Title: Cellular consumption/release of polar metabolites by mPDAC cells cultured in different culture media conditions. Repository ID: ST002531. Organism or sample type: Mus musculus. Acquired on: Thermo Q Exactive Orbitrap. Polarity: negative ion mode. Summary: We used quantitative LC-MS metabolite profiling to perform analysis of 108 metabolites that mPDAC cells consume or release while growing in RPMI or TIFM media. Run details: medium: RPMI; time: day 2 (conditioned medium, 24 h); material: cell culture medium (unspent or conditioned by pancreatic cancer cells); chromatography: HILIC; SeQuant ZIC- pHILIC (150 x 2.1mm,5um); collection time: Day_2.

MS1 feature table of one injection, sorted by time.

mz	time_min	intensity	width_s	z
162.539	10.40	2.5e4	32	-
168.752	10.40	2.5e4	70	-
98.781	10.40	2.5e4	7	-
119.312	10.40	2.5e4	33	-
97.989	10.40	2.3e4	19	-
105.986	10.40	2.1e4	24	-
242.105	10.40	2.1e4	18	-
99.418	10.40	2.0e4	28	-
347.099	10.42	1.6e5	9	-
342.082	10.42	9.5e4	11	-
146.030	10.42	9.2e4	7	-
94.973	10.42	6.8e4	11	-
321.014	10.42	6.4e4	13	-
315.083	10.42	5.4e4	11	-
152.070	10.42	5.2e4	7	-
404.008	10.42	4.6e4	13	-
137.992	10.42	4.3e4	26	-
865.190	10.42	4.1e4	8	-
369.081	10.42	3.5e4	9	-
250.849	10.42	3.3e4	19	-
287.175	10.42	3.2e4	32	-
256.745	10.42	3.0e4	17	-
188.418	10.42	2.9e4	17	-
104.414	10.42	2.8e4	38	-
301.066	10.42	2.8e4	15	-
324.114	10.42	2.7e4	7	-
521.151	10.42	2.6e4	9	-
74.197	10.42	2.6e4	7	-
133.802	10.42	2.5e4	17	-
329.091	10.42	2.4e4	11	-
227.528	10.42	2.4e4	14	-
88.799	10.42	2.3e4	31	-
89.206	10.42	2.3e4	38	-
74.218	10.42	2.1e4	9	-
85.172	10.42	2.1e4	15	-
123.990	10.42	2.0e4	18	-
298.118	10.44	2.0e5	9	-
151.055	10.44	1.6e5	12	-
168.029	10.44	1.3e5	12	-
146.039	10.44	7.3e4	11	-
494.153	10.44	5.7e4	8	-
164.985	10.44	4.5e4	21	-
196.054	10.44	3.6e4	12	-
294.402	10.44	3.6e4	32	-
205.996	10.44	3.3e4	7	-
638.235	10.44	3.3e4	17	-
411.495	10.44	3.1e4	28	-
152.924	10.44	2.9e4	12	-
197.526	10.44	2.9e4	26	-
541.273	10.44	2.9e4	21	-
85.251	10.44	2.8e4	28	-
107.594	10.44	2.7e4	32	-
128.998	10.44	2.6e4	17	-
586.758	10.44	2.6e4	24	-
85.176	10.44	2.5e4	5	-
143.109	10.44	2.5e4	14	-
86.022	10.44	2.4e4	20	-
82.637	10.44	2.3e4	23	-
85.183	10.44	2.2e4	19	-
256.238	10.44	2.1e4	8	-
88.777	10.44	2.1e4	12	-
97.521	10.44	2.0e4	46	-
155.718	10.44	1.9e4	8	-
193.046	10.46	1.6e5	9	-
269.129	10.46	1.5e5	12	-
193.066	10.46	1.4e5	14	-
149.057	10.46	1.2e5	13	-
151.049	10.46	7.4e4	8	-
129.040	10.46	7.3e4	14	-
159.514	10.46	7.0e4	25	-
186.042	10.46	6.9e4	13	-
638.062	10.46	6.4e4	14	-
115.004	10.46	6.1e4	13	-
216.296	10.46	3.5e4	27	-
753.676	10.46	2.9e4	8	-
97.974	10.46	2.8e4	24	-
191.058	10.46	2.5e4	7	-
165.051	10.48	1.5e5	15	-
94.978	10.48	1.4e5	31	-
256.022	10.48	1.0e5	12	-
332.181	10.48	6.7e4	7	-
423.987	10.48	5.6e4	9	-
255.068	10.48	5.2e4	13	-
236.079	10.48	3.5e4	14	-
250.853	10.48	2.9e4	32	-
85.180	10.48	2.1e4	12	-
110.025	10.48	2.0e4	12	-
115.603	10.48	2.0e4	19	-
74.222	10.48	1.9e4	7	-
121.033	10.50	1.0e5	4	-
91.051	10.50	6.5e4	4	-
154.052	10.50	6.1e4	12	-
92.471	10.50	2.5e4	9	-
115.958	10.50	2.1e4	13	-
305.081	10.52	6.5e4	6	-
288.116	10.52	5.9e4	9	-
197.959	10.52	5.5e4	78	-
334.000	10.52	4.5e4	13	-
332.080	10.52	3.7e4	11	-
326.014	10.52	3.1e4	8	-
85.197	10.52	2.0e4	13	-
310.098	10.54	1.5e5	7	-
306.084	10.54	4.9e4	7	-
86.025	10.54	2.8e4	15	-
98.809	10.54	2.4e4	6	-
121.884	10.54	2.2e4	27	-
753.657	10.56	3.4e4	20	-
662.391	10.56	3.3e4	24	-
122.968	10.56	2.5e4	6	-
225.038	10.56	2.4e4	7	-
115.965	10.56	2.2e4	13	-
137.042	10.58	1.7e5	17	-
131.047	10.58	1.1e5	35	-
132.036	10.58	1.0e5	6	-
114.020	10.58	7.8e4	15	-
144.068	10.58	4.3e4	15	-
132.017	10.58	3.5e4	17	-
270.105	10.58	1.9e4	12	-
98.788	10.58	1.9e4	15	-
166.083	10.60	1.9e5	11	-
179.031	10.60	1.0e5	12	-
159.516	10.60	6.8e4	10	-
144.031	10.60	6.4e4	30	-
209.061	10.60	5.9e4	15	-
287.052	10.60	4.7e4	12	-
235.971	10.60	3.4e4	15	-
131.055	10.60	3.0e4	6	-
201.053	10.60	2.5e4	8	-
469.132	10.60	2.4e4	6	-
85.175	10.60	2.3e4	19	-
128.039	10.60	2.0e4	12	-
118.034	10.62	1.6e5	13	-
115.004	10.62	1.5e5	14	-
269.083	10.62	1.4e5	10	-
88.041	10.62	1.2e5	14	-
136.024	10.62	8.6e4	6	-
436.059	10.62	8.5e4	10	-
454.113	10.62	6.4e4	10	-
140.073	10.62	3.8e4	75	-
157.052	10.62	3.8e4	40	-
159.068	10.62	3.3e4	7	-
124.002	10.62	2.9e4	36	-
369.979	10.62	2.8e4	14	-
137.941	10.62	2.7e4	10	-
141.020	10.62	2.6e4	30	-
115.942	10.62	2.6e4	7	-
476.094	10.62	2.4e4	8	-
188.456	10.62	2.4e4	7	-
301.904	10.62	2.4e4	10	-
162.050	10.62	2.1e4	30	-
136.052	10.64	2.0e5	14	-
136.057	10.64	1.2e5	7	-
136.036	10.64	1.1e5	13	-
136.032	10.64	9.2e4	13	-
317.061	10.64	7.6e4	11	-
450.099	10.64	6.6e4	8	-
220.028	10.64	4.6e4	13	-
315.090	10.64	3.5e4	10	-
523.383	10.64	3.3e4	8	-
167.059	10.64	3.1e4	29	-
157.125	10.64	2.8e4	19	-
264.922	10.64	2.4e4	34	-
154.013	10.66	8.3e4	15	-
136.063	10.66	6.4e4	12	-
136.021	10.66	5.9e4	8	-
309.008	10.66	5.2e4	18	-
413.986	10.66	4.2e4	11	-
236.046	10.66	3.2e4	14	-
185.966	10.66	3.0e4	20	-
132.019	10.66	2.8e4	14	-
337.002	10.66	2.6e4	11	-
271.377	10.66	2.5e4	7	-
85.166	10.66	2.2e4	7	-
132.037	10.68	1.1e5	12	-
638.063	10.68	4.7e4	18	-
222.064	10.68	4.4e4	12	-
865.180	10.68	3.7e4	23	-
80.966	10.68	3.6e4	31	-
140.244	10.68	2.8e4	12	-
294.075	10.68	2.8e4	13	-
240.019	10.68	2.6e4	8	-
506.357	10.68	2.2e4	12	-
113.045	10.68	2.2e4	13	-
136.061	10.70	1.2e5	13	-
137.049	10.70	6.9e4	14	-
123.038	10.70	6.7e4	12	-
136.066	10.70	6.4e4	12	-
133.028	10.70	5.6e4	15	-
132.046	10.70	3.9e4	15	-
94.993	10.70	3.7e4	19	-
295.000	10.70	3.4e4	13	-
75.037	10.70	3.3e4	13	-
85.162	10.70	2.5e4	8	-
115.921	10.70	2.4e4	31	-
292.202	10.70	2.4e4	10	-
87.046	10.70	2.1e4	34	-
98.770	10.70	2.0e4	7	-
136.029	10.72	1.0e5	14	-
383.976	10.72	1.0e5	19	-
353.152	10.72	7.6e4	16	-
